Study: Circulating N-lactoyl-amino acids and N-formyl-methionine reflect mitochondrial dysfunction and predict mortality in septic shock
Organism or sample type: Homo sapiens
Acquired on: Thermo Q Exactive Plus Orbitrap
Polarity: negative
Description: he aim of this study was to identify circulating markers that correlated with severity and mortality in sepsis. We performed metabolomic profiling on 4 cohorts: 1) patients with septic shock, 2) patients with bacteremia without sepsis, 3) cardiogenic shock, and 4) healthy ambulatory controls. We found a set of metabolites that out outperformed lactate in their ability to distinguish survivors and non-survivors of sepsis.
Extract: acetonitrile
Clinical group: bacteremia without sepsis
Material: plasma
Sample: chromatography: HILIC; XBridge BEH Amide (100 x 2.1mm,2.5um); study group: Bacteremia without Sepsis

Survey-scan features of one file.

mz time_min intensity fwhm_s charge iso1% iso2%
132.868 1.46 7.4e5 6 - - -
223.798 1.46 6.6e5 6 - - -
221.801 1.46 5.8e5 7 - - -
236.879 1.46 5.7e5 6 - - -
215.838 1.46 5.4e5 6 - - -
238.878 1.46 4.3e5 6 - - -
312.823 1.46 4.2e5 7 - - -
225.796 1.46 3.7e5 6 - - -
105.955 1.46 3.6e5 7 - - -
185.155 1.46 3.3e5 7 - - -
232.059 1.46 3.1e5 5 - - -
291.125 1.46 3.0e5 4 - - -
198.158 1.46 2.9e5 4 - - -
419.208 1.46 2.4e5 5 - - -
183.103 1.46 2.2e5 5 - - -
162.866 1.46 2.2e5 5 - - -
573.453 1.46 2.1e5 8 - - -
293.212 1.46 2.0e5 5 - - -
130.066 1.46 2.0e5 5 - - -
298.247 1.46 1.9e5 4 - - -
190.051 1.46 1.5e5 5 - - -
171.103 1.46 1.2e5 6 - - -
160.040 1.46 1.2e5 5 - - -
96.960 1.46 1.1e5 11 - - -
176.072 1.46 9.8e4 10 - - -
180.957 1.46 9.0e4 6 - - -
124.040 1.46 6.0e4 18 - - -
195.139 1.47 7.4e5 6 - - -
142.051 1.47 6.4e5 6 - - -
158.871 1.47 5.8e5 7 - - -
160.868 1.47 5.1e5 7 - - -
892.607 1.47 4.3e5 6 1 30 25
194.015 1.47 4.1e5 7 - - -
294.056 1.47 2.7e5 3 - - -
890.592 1.47 2.3e5 5 - - -
287.127 1.47 2.2e5 5 - - -
329.176 1.47 1.9e5 7 - - -
267.197 1.47 1.8e5 7 - - -
283.155 1.47 9.0e4 5 - - -
465.180 1.47 7.6e4 5 - - -
178.992 1.47 7.0e4 6 - - -
136.040 1.47 6.4e4 20 - - -
866.590 1.49 8.3e5 6 1 51 -
175.113 1.49 8.1e5 6 - - -
127.897 1.49 7.1e5 8 - - -
164.035 1.49 6.3e5 10 - - -
132.929 1.49 5.6e5 9 - - -
143.087 1.49 3.8e5 5 - - -
119.050 1.49 3.8e5 6 - - -
181.992 1.49 3.4e5 6 - - -
329.153 1.49 2.2e5 5 - - -
149.905 1.49 2.2e5 8 - - -
852.613 1.49 1.9e5 6 1 58 -
826.595 1.49 1.3e5 6 - - -
151.903 1.49 8.7e4 5 - - -
271.228 1.51 8.0e5 8 1 23 -
376.097 1.51 7.6e5 8 1 25 -
236.106 1.51 7.4e5 7 1 13 -
107.038 1.51 7.3e5 5 - - -
137.024 1.51 6.8e5 8 1 7 -
868.607 1.51 6.2e5 7 1 53 -
823.561 1.51 4.9e5 6 - - -
221.155 1.51 4.9e5 8 - - -
257.046 1.51 4.5e5 7 - - -
838.560 1.51 4.0e5 5 1 45 -
180.067 1.51 2.9e5 7 - - -
404.208 1.51 2.6e5 6 - - -
825.577 1.51 2.5e5 9 - - -
331.192 1.51 2.5e5 6 - - -
847.560 1.51 2.3e5 6 - - -
188.002 1.51 2.2e5 7 - - -
309.171 1.51 2.2e5 8 - - -
173.072 1.51 2.2e5 9 - - -
146.926 1.51 2.0e5 8 - - -
220.147 1.51 1.7e5 6 - - -
849.575 1.51 1.6e5 7 - - -
329.107 1.51 1.4e5 8 - - -
851.594 1.51 1.3e5 5 - - -
481.175 1.51 1.1e5 7 - - -
93.400 1.51 1.1e5 6 - - -
93.035 1.51 9.3e4 12 - - -
482.295 1.51 9.1e4 5 - - -
269.140 1.51 6.4e4 5 - - -
790.536 1.53 5.8e5 5 1 59 -
814.561 1.53 5.2e5 7 1 48 -
151.053 1.53 3.9e5 6 - - -
239.165 1.53 3.5e5 8 - - -
772.529 1.53 3.5e5 5 1 63 -
788.521 1.53 3.1e5 3 - - -
162.020 1.53 2.4e5 7 - - -
595.495 1.53 2.2e5 6 1 31 -
191.108 1.53 2.1e5 12 - - -
445.333 1.53 2.0e5 6 - - -
827.594 1.53 1.8e5 8 - - -
135.056 1.53 1.6e5 10 - - -
378.192 1.53 1.4e5 5 - - -
291.996 1.53 1.2e5 6 - - -
473.364 1.53 1.1e5 8 - - -
196.025 1.53 1.0e5 8 - - -
178.051 1.53 8.6e4 12 - - -
799.561 1.55 8.6e5 7 1 53 -
750.544 1.55 7.5e5 5 1 43 -
284.223 1.55 4.9e5 5 - - -
429.301 1.55 4.4e5 6 1 32 -
774.544 1.55 3.7e5 6 - - -
171.012 1.55 3.0e5 6 - - -
593.479 1.55 3.0e5 8 1 37 -
134.025 1.55 2.8e5 7 - - -
90.734 1.55 2.5e5 5 - - -
720.497 1.55 1.5e5 5 - - -
591.463 1.55 1.2e5 8 - - -
90.845 1.55 1.1e5 7 - - -
147.082 1.55 1.0e5 7 - - -
830.591 1.55 9.1e4 7 - - -
147.118 1.55 8.5e4 7 - - -
425.255 1.55 7.6e4 6 - - -
197.049 1.55 5.2e4 9 - - -
740.524 1.57 7.9e5 5 1 40 -
790.562 1.57 5.4e5 8 1 42 -
451.201 1.57 4.5e5 7 1 24 -
801.576 1.57 3.8e5 11 1 34 -
225.125 1.57 2.9e5 6 - - -
180.103 1.57 2.1e5 5 - - -
342.265 1.57 1.6e5 5 - - -
247.073 1.57 1.6e5 6 - - -
219.066 1.57 1.4e5 6 - - -
445.190 1.57 1.4e5 7 - - -
385.169 1.57 1.2e5 10 - - -
804.577 1.57 1.0e5 7 - - -
90.958 1.57 9.1e4 7 - - -
797.545 1.57 6.3e4 5 - - -
167.108 1.59 7.4e5 6 - - -
610.132 1.59 6.5e5 5 1 32 -
315.254 1.59 5.0e5 5 - - -
483.191 1.59 4.4e5 7 1 24 -
156.067 1.59 3.6e5 5 - - -
201.982 1.59 2.5e5 6 - - -
223.061 1.59 2.3e5 5 - - -
124.991 1.59 2.2e5 6 - - -
194.046 1.59 2.0e5 6 - - -
232.119 1.59 1.9e5 5 - - -
227.997 1.59 1.6e5 8 - - -
313.239 1.59 1.6e5 7 - - -
128.035 1.59 1.6e5 12 - - -
141.128 1.59 1.5e5 5 - - -
122.025 1.59 1.2e5 15 - - -
265.075 1.59 1.1e5 13 - - -
217.062 1.59 6.3e4 7 - - -
247.155 1.59 5.9e4 7 - - -
211.025 1.59 5.6e4 9 - - -
629.127 1.61 6.9e5 4 - - -
885.550 1.61 6.5e5 4 1 48 -
151.040 1.61 6.5e5 5 - - -
249.113 1.61 6.5e5 5 - - -
183.103 1.61 5.6e5 5 - - -
243.196 1.61 5.3e5 5 - - -
202.051 1.61 5.1e5 5 - - -
509.288 1.61 4.8e5 4 - - -
612.148 1.61 4.6e5 4 - - -
173.118 1.61 4.0e5 5 - - -
287.223 1.61 3.8e5 5 - - -
163.076 1.61 2.4e5 9 - - -
201.150 1.61 2.3e5 7 - - -
431.317 1.61 2.1e5 6 - - -
121.102 1.61 2.0e5 5 - - -
155.108 1.61 2.0e5 6 - - -
211.134 1.61 1.9e5 5 - - -
311.223 1.61 1.8e5 5 - - -
234.077 1.61 1.5e5 5 - - -
181.087 1.61 1.5e5 9 - - -
253.145 1.61 1.3e5 4 - - -
496.274 1.61 1.3e5 4 - - -
787.597 1.61 1.2e5 7 - - -
199.134 1.61 1.2e5 4 - - -
209.118 1.61 1.1e5 13 - - -
267.091 1.61 9.4e4 7 - - -
267.051 1.61 8.6e4 6 - - -
82.954 1.61 8.4e4 5 - - -
201.113 1.61 6.8e4 9 - - -
761.581 1.63 6.2e5 7 1 46 -
134.895 1.63 5.5e5 5 - - -
138.056 1.63 4.8e5 9 - - -
759.566 1.63 4.4e5 6 1 49 -
485.207 1.63 2.9e5 5 - - -
733.550 1.63 2.1e5 6 - - -
136.892 1.63 2.0e5 5 - - -
85.030 1.63 1.6e5 17 - - -
439.374 1.63 1.6e5 5 - - -
314.097 1.63 1.5e5 4 - - -
108.046 1.63 9.9e4 18 - - -
195.066 1.63 9.8e4 7 - - -
134.061 1.63 6.2e4 7 - - -
747.566 1.63 5.7e4 5 - - -
219.078 1.63 5.1e4 9 - - -
185.001 1.65 7.9e5 6 - - -
126.996 1.65 2.4e5 4 - - -
211.059 1.65 2.2e5 7 - - -
186.998 1.65 2.2e5 5 - - -
433.073 1.65 1.6e5 5 - - -
263.129 1.65 1.5e5 5 - - -
423.239 1.65 1.3e5 7 - - -
127.015 1.65 8.2e4 9 - - -
222.114 1.65 8.1e4 4 - - -
156.013 1.65 5.4e4 122 - - -
416.022 1.65 4.2e4 13 - - -
141.092 1.67 5.4e5 15 1 7 -
157.050 1.67 1.6e5 6 - - -
496.069 1.67 1.4e5 5 - - -
197.082 1.67 1.0e5 11 - - -
169.098 1.67 7.4e4 6 - - -
214.833 1.67 5.8e4 9 - - -
820.561 1.67 5.0e4 15 - - -
160.025 1.67 4.9e4 11 - - -
111.009 1.67 4.4e4 24 - - -
128.072 1.67 3.6e4 18 - - -
440.193 1.67 3.2e4 8 - - -
99.045 1.67 2.7e4 20 - - -
602.347 1.69 5.1e5 5 1 33 -
565.363 1.69 2.8e5 5 - - -
604.363 1.69 2.1e5 5 - - -
585.353 1.69 1.2e5 4 - - -
223.798 1.69 1.2e5 15 - - -
626.346 1.69 1.1e5 5 - - -
821.567 1.69 1.0e5 13 - - -
221.800 1.69 9.7e4 15 - - -
211.098 1.69 6.5e4 7 - - -
200.093 1.69 5.3e4 7 - - -
297.124 1.69 5.2e4 7 - - -
253.135 1.69 4.1e4 6 - - -
254.623 1.71 6.7e5 5 - - -
563.347 1.71 3.4e5 5 1 28 -
444.151 1.71 2.8e5 6 - - -
524.088 1.71 1.4e5 5 - - -
583.337 1.71 1.4e5 6 - - -
644.137 1.71 1.2e5 5 - - -
568.362 1.71 1.2e5 5 - - -
526.085 1.71 9.2e4 4 - - -
163.025 1.71 5.1e4 10 - - -
557.320 1.73 8.0e5 6 1 28 -
480.310 1.73 4.3e5 7 1 24 -
556.327 1.73 3.5e5 6 - - -
524.278 1.73 3.4e5 5 1 26 -
561.331 1.73 3.3e5 6 1 29 -
581.321 1.73 1.8e5 5 - - -
482.078 1.73 1.2e5 5 - - -
379.140 1.73 7.7e4 5 - - -
624.388 1.73 7.7e4 6 - - -
110.976 1.73 6.8e4 12 - - -
526.295 1.73 6.0e4 5 - - -
502.294 1.73 3.7e4 7 - - -
552.331 1.75 4.5e5 6 1 25 -
500.279 1.75 2.7e5 6 - - -
478.294 1.75 2.4e5 6 1 29 -
540.331 1.75 1.2e5 6 - - -
819.552 1.75 1.1e5 13 - - -
328.162 1.75 9.5e4 10 2 40 -
512.269 1.75 9.4e4 5 - - -
535.315 1.75 8.4e4 5 - - -
225.796 1.75 7.6e4 12 - - -
540.366 1.75 7.1e4 4 - - -
212.909 1.75 7.0e4 6 - - -
197.155 1.75 6.3e4 5 - - -
555.306 1.75 6.0e4 5 - - -
150.921 1.75 5.4e4 11 - - -
159.887 1.75 4.8e4 8 - - -
847.582 1.75 4.6e4 11 - - -
822.571 1.75 4.4e4 13 - - -
143.991 1.75 3.5e4 16 - - -
215.994 1.75 2.6e4 7 - - -
243.899 1.77 5.2e5 7 - - -
245.895 1.77 2.1e5 7 - - -
221.875 1.77 5.4e4 6 - - -
214.033 1.77 5.2e4 12 - - -
247.892 1.77 3.4e4 5 - - -
223.872 1.77 3.1e4 6 - - -
124.984 1.77 3.0e4 6 - - -
187.888 1.77 2.8e4 5 - - -
476.278 1.79 2.7e5 7 1 27 -
161.914 1.79 2.1e5 10 - - -
162.940 1.79 1.2e5 8 - - -
426.214 1.79 5.0e4 12 - - -
185.890 1.79 4.1e4 8 - - -
148.970 1.79 3.5e4 10 - - -
452.279 1.81 2.6e5 7 1 24 -
526.315 1.81 1.1e5 6 - - -
764.557 1.81 5.9e4 6 - - -
263.023 1.81 4.8e4 17 - - -
398.124 1.81 4.5e4 14 - - -
191.056 1.81 4.2e4 12 - - -
110.000 1.81 2.8e4 13 - - -
885.549 1.83 7.0e4 8 1 56 -
544.042 1.83 6.7e4 6 - - -
460.000 1.83 4.8e4 5 - - -
583.267 1.83 4.7e4 5 - - -
734.554 1.83 4.3e4 6 - - -
153.019 1.83 4.2e4 20 - - -
458.003 1.83 4.2e4 6 - - -
169.018 1.83 4.0e4 13 - - -
546.039 1.83 3.8e4 5 - - -
763.589 1.83 3.3e4 7 - - -
194.856 1.83 3.2e4 8 - - -
203.129 1.83 3.0e4 10 - - -
140.035 1.83 2.7e4 16 - - -
117.030 1.85 5.7e5 12 - - -
394.056 1.85 3.8e5 10 1 14 -
171.103 1.85 1.2e5 30 - - -
390.077 1.85 1.2e5 8 - - -
216.078 1.85 8.6e4 16 - - -
496.069 1.85 8.5e4 6 - - -
433.073 1.85 7.9e4 10 - - -
101.981 1.85 7.4e4 12 - - -
135.895 1.85 7.1e4 10 - - -
115.034 1.85 5.3e4 12 - - -
171.986 1.85 4.2e4 7 - - -
425.124 1.85 3.7e4 12 - - -
820.566 1.85 3.6e4 12 - - -
274.079 1.85 3.6e4 10 - - -
196.853 1.85 3.3e4 6 - - -
228.205 1.85 3.2e4 17 - - -
132.900 1.85 3.1e4 13 - - -
134.895 1.87 5.6e5 17 - - -
631.142 1.87 2.6e5 13 - - -
136.892 1.87 1.8e5 11 - - -
169.031 1.87 1.2e5 14 - - -
268.997 1.87 9.4e4 13 - - -
130.066 1.87 9.2e4 14 - - -
243.992 1.87 7.3e4 13 - - -
154.051 1.87 3.4e4 12 - - -
175.984 1.87 3.3e4 11 - - -
197.118 1.87 3.2e4 16 - - -
209.082 1.87 2.9e4 14 - - -
241.040 1.87 2.9e4 36 - - -
253.135 1.87 2.8e4 8 - - -
162.866 1.87 2.7e4 13 - - -
166.014 1.87 2.5e4 16 - - -
113.097 1.89 4.5e5 17 1 7 -
132.868 1.89 4.4e5 14 - - -
243.056 1.89 3.3e5 12 - - -
169.834 1.89 2.0e5 10 - - -
167.837 1.89 1.9e5 10 - - -
136.863 1.89 1.2e5 14 - - -
331.061 1.89 1.2e5 11 - - -
171.832 1.89 8.9e4 10 - - -
213.045 1.89 6.4e4 11 - - -
164.018 1.89 5.8e4 19 - - -
212.038 1.89 5.7e4 12 - - -
439.374 1.89 3.7e4 8 - - -
134.865 1.91 2.4e5 14 - - -
211.084 1.91 2.2e5 12 1 10 -
156.024 1.91 1.3e5 13 - - -
108.020 1.91 9.2e4 14 - - -
206.043 1.91 7.0e4 12 - - -
199.018 1.91 6.3e4 12 - - -
163.034 1.91 6.2e4 12 - - -
119.947 1.91 5.6e4 12 - - -
175.025 1.91 5.3e4 13 - - -
147.082 1.91 4.3e4 28 - - -
369.034 1.91 4.2e4 8 - - -
168.981 1.91 3.9e4 12 - - -
196.994 1.91 2.9e4 10 - - -
383.161 1.91 2.8e4 11 - - -
173.829 1.91 2.6e4 6 - - -
159.118 1.93 3.9e5 23 - - -
149.061 1.93 1.7e5 19 - - -
211.030 1.93 1.5e5 12 - - -
367.037 1.93 9.7e4 10 - - -
133.992 1.93 8.2e4 13 - - -
171.056 1.93 6.4e4 32 - - -
162.020 1.93 6.4e4 12 - - -
188.072 1.93 5.9e4 17 - - -
265.065 1.93 5.8e4 12 - - -
83.037 1.93 4.6e4 10 - - -
133.051 1.93 4.4e4 10 - - -
248.050 1.93 4.3e4 11 - - -
251.050 1.93 4.2e4 12 - - -
341.182 1.93 3.4e4 11 - - -
225.186 1.93 3.2e4 16 - - -
221.039 1.95 2.7e5 16 1 10 -
172.088 1.95 5.6e4 17 - - -
213.017 1.95 4.4e4 10 - - -
176.116 1.95 2.5e4 16 - - -
126.020 1.95 2.5e4 16 - - -
223.055 1.97 5.7e5 13 1 11 5
116.929 1.97 4.9e5 13 - - -
465.180 1.97 4.3e5 29 - - -
283.076 1.97 3.6e5 16 1 13 -
172.958 1.97 1.5e5 14 - - -
197.043 1.97 1.2e5 14 - - -
222.992 1.97 1.2e5 13 - - -
160.040 1.97 6.9e4 15 - - -
207.051 1.97 6.6e4 29 - - -
155.033 1.97 6.0e4 12 - - -
153.056 1.97 5.2e4 15 - - -
271.094 1.97 5.1e4 10 - - -
143.035 1.97 2.9e4 11 - - -
584.357 1.97 2.9e4 16 - - -
644.137 1.97 2.7e4 10 - - -
171.066 1.97 2.6e4 10 - - -
200.129 1.99 1.8e5 28 1 13 -
179.035 1.99 1.3e5 19 - - -
